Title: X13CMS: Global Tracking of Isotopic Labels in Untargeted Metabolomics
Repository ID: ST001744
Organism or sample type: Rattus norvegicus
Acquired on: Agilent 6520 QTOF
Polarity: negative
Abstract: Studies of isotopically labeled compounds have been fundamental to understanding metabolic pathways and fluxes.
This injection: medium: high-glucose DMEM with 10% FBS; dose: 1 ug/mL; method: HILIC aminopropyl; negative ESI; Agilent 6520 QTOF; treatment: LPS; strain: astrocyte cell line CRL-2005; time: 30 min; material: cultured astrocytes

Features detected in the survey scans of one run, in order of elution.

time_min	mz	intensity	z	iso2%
5.64	512.470	7.0e3	-	-
5.64	218.031	3.9e3	-	-
5.66	457.273	9.6e3	-	-
5.66	407.296	7.7e3	-	-
5.66	245.024	6.5e3	-	-
5.66	481.308	5.6e3	-	-
5.66	467.299	5.4e3	-	-
5.71	337.231	9.6e3	-	-
5.72	349.229	5.9e3	-	-
5.72	43.020	4.9e3	-	-
5.72	225.067	4.8e3	-	-
5.72	163.049	3.6e3	-	-
5.74	258.238	4.1e3	-	-
5.75	476.317	1.1e4	-	-
5.75	277.213	3.9e3	-	-
5.78	114.026	8.5e3	-	-
5.78	365.261	3.6e3	-	-
5.80	72.018	5.5e3	-	-
5.80	380.250	3.6e3	-	-
5.80	265.142	2.9e3	-	-
5.83	433.276	9.0e3	1	-
5.83	132.036	4.2e3	-	-
5.83	567.527	3.0e3	-	-
5.85	485.303	5.1e3	-	-
5.86	85.029	1.0e4	-	-
5.86	449.192	4.7e3	-	-
5.86	165.017	3.5e3	-	-
5.86	377.262	3.4e3	-	-
5.88	125.023	8.0e3	-	-
5.88	221.082	4.4e3	-	-
5.88	150.047	3.3e3	-	-
5.88	111.008	3.1e3	-	-
5.88	462.309	2.8e3	-	-
5.88	449.300	2.5e3	-	-
5.89	480.260	7.4e3	-	-
5.89	403.079	2.7e3	-	-
5.91	225.065	5.7e3	-	-
5.91	243.055	4.8e3	-	-
5.91	75.009	3.8e3	-	-
5.91	886.542	3.7e3	-	-
5.92	291.069	8.5e3	-	-
5.92	300.197	5.5e3	-	-
5.92	508.291	2.5e3	-	-
5.92	294.093	2.3e3	-	-
5.94	144.037	7.6e3	-	-
5.96	293.047	9.0e3	-	-
5.96	100.039	8.2e3	-	-
5.96	273.058	5.3e3	-	-
5.96	441.167	3.5e3	-	-
5.96	222.093	2.6e3	-	-
5.96	265.144	2.3e3	-	-
5.97	298.113	6.2e3	-	-
5.97	277.023	5.6e3	-	-
5.97	401.145	4.3e3	-	-
5.97	382.106	3.2e3	-	-
5.97	247.025	3.0e3	-	-
5.97	115.036	2.8e3	-	-
5.97	194.053	2.8e3	-	-
5.97	377.256	2.2e3	-	-
5.99	361.122	3.5e3	-	-
5.99	377.085	2.9e3	-	-
5.99	154.018	2.8e3	-	-
5.99	284.083	2.4e3	-	-
6.02	477.311	5.8e3	-	-
6.02	884.528	4.1e3	-	-
6.02	321.078	3.6e3	-	-
6.02	421.275	3.2e3	-	-
6.02	139.000	2.8e3	-	-
6.02	154.021	2.6e3	-	-
6.03	171.025	7.4e3	-	-
6.05	142.048	5.0e3	-	-
6.05	887.552	3.3e3	-	-
6.07	242.217	8.7e3	-	-
6.07	183.026	3.9e3	-	-
6.08	294.096	2.4e3	-	-
6.10	885.538	7.3e3	-	-
6.10	239.019	2.9e3	-	-
6.10	171.135	2.6e3	-	-
6.10	247.029	2.5e3	-	-
6.11	245.090	2.2e3	-	-
6.14	129.054	3.6e3	-	-
6.14	253.078	2.5e3	-	-
6.16	258.238	2.5e3	-	-
6.16	251.198	2.5e3	-	-
6.16	247.032	2.4e3	-	-
6.17	249.158	2.8e3	-	-
6.17	859.522	2.2e3	-	-
6.21	297.240	9.0e3	-	-
6.24	481.311	3.5e3	-	-
6.24	512.469	2.6e3	-	-
6.27	110.036	2.2e3	-	-
6.28	339.204	2.9e3	-	-
6.28	298.243	2.5e3	-	-
6.28	349.224	2.5e3	-	-
6.30	239.198	1.0e4	-	-
6.30	372.307	2.5e3	-	-
6.33	92.034	3.8e3	-	-
6.35	861.539	5.0e3	-	-
6.35	233.045	4.4e3	-	-
6.35	194.987	3.3e3	-	-
6.35	263.087	2.6e3	-	-
6.36	282.019	3.3e3	-	-
6.36	294.106	2.2e3	-	-
6.36	56.996	2.2e3	-	-
6.38	295.224	2.4e3	-	-
6.38	298.245	2.2e3	-	-
6.41	833.508	4.1e3	-	-
6.41	284.079	2.9e3	-	-
6.41	239.020	2.9e3	-	-
6.41	212.060	2.6e3	-	-
6.42	60.993	5.7e3	-	-
6.42	119.975	4.3e3	-	-
6.44	176.983	2.9e3	-	-
6.46	144.101	3.2e3	-	-
6.47	178.070	4.0e3	-	-
6.47	862.543	2.7e3	-	-
6.49	176.090	1.0e4	-	-
6.49	323.187	2.9e3	-	-
6.49	218.041	2.2e3	-	-
6.53	379.102	2.3e3	-	-
6.55	402.157	2.9e3	-	-
6.57	385.121	2.8e3	-	-
6.58	225.070	3.6e3	-	-
6.58	136.990	2.5e3	-	-
6.61	243.049	6.6e3	-	-
6.61	272.076	2.4e3	-	-
6.63	213.962	3.0e3	-	-
6.63	275.089	2.5e3	-	-
6.64	383.112	5.7e3	-	-
6.64	277.135	2.9e3	-	-
6.66	225.183	9.9e3	1	-
6.66	221.078	2.4e3	-	-
6.66	245.134	2.4e3	-	-
6.67	269.134	6.2e3	-	-
6.67	263.075	5.9e3	-	-
6.69	244.064	9.0e3	-	-
6.69	465.334	3.9e3	-	-
6.71	629.204	8.2e3	1	-
6.71	363.145	3.7e3	-	-
6.72	218.045	3.5e3	-	-
6.74	269.235	4.3e3	-	-
6.74	247.036	2.9e3	-	-
6.74	479.311	2.3e3	-	-
6.75	333.088	3.4e3	-	-
6.77	183.074	1.1e4	-	-
6.77	162.997	2.7e3	-	-
6.77	253.078	2.4e3	-	-
6.77	262.063	2.4e3	-	-
6.85	306.965	7.9e3	-	-
6.88	407.260	5.3e3	-	-
6.89	166.049	5.6e3	-	-
6.91	263.016	8.4e3	-	-
6.92	108.042	6.6e3	-	-
6.96	269.221	4.9e3	-	-
7.04	269.216	6.0e3	-	-
7.04	454.137	5.9e3	-	-
7.07	115.036	6.3e3	-	-
7.08	315.077	1.0e4	-	-
7.14	697.107	7.5e3	-	-
7.22	73.029	8.5e3	-	-
7.79	63.993	9.0e3	-	-
8.07	401.073	1.1e4	-	-
8.27	289.099	9.9e3	-	-
8.46	244.062	8.5e3	-	-
8.46	429.172	7.5e3	-	-
8.52	342.156	9.3e3	-	-
8.63	272.108	7.6e3	-	-
8.69	249.110	6.6e3	-	-
8.80	333.128	3.5e3	-	-
8.83	233.090	6.1e3	-	-
8.86	491.171	4.6e3	-	-
8.89	616.228	3.8e3	-	-
8.93	403.093	5.7e3	-	-
8.94	401.110	6.9e3	-	-
8.94	209.067	2.9e3	-	-
8.96	615.226	9.5e3	-	-
8.96	637.207	5.7e3	-	-
8.99	273.059	3.5e3	-	-
8.99	163.002	2.8e3	-	-
9.02	277.151	4.5e3	-	-
9.05	182.057	5.7e3	-	-
9.08	520.187	2.7e3	-	-
9.10	512.191	2.7e3	-	-
9.11	314.120	2.5e3	-	-
9.15	423.230	8.7e3	-	-
9.16	234.075	3.9e3	-	-
9.16	228.067	3.0e3	-	-
9.16	157.121	2.8e3	-	-
9.18	118.049	2.7e3	-	-
9.18	194.054	2.5e3	-	-
9.19	263.024	4.1e3	-	-
9.22	262.063	2.5e3	-	-
9.32	170.078	3.2e3	-	-
9.37	216.035	4.2e3	-	-
9.37	110.975	3.7e3	-	-
9.38	163.005	3.3e3	-	-
9.38	365.141	2.4e3	-	-
9.40	294.094	4.0e3	-	-
9.41	183.026	2.6e3	-	-
9.44	382.101	2.7e3	-	-
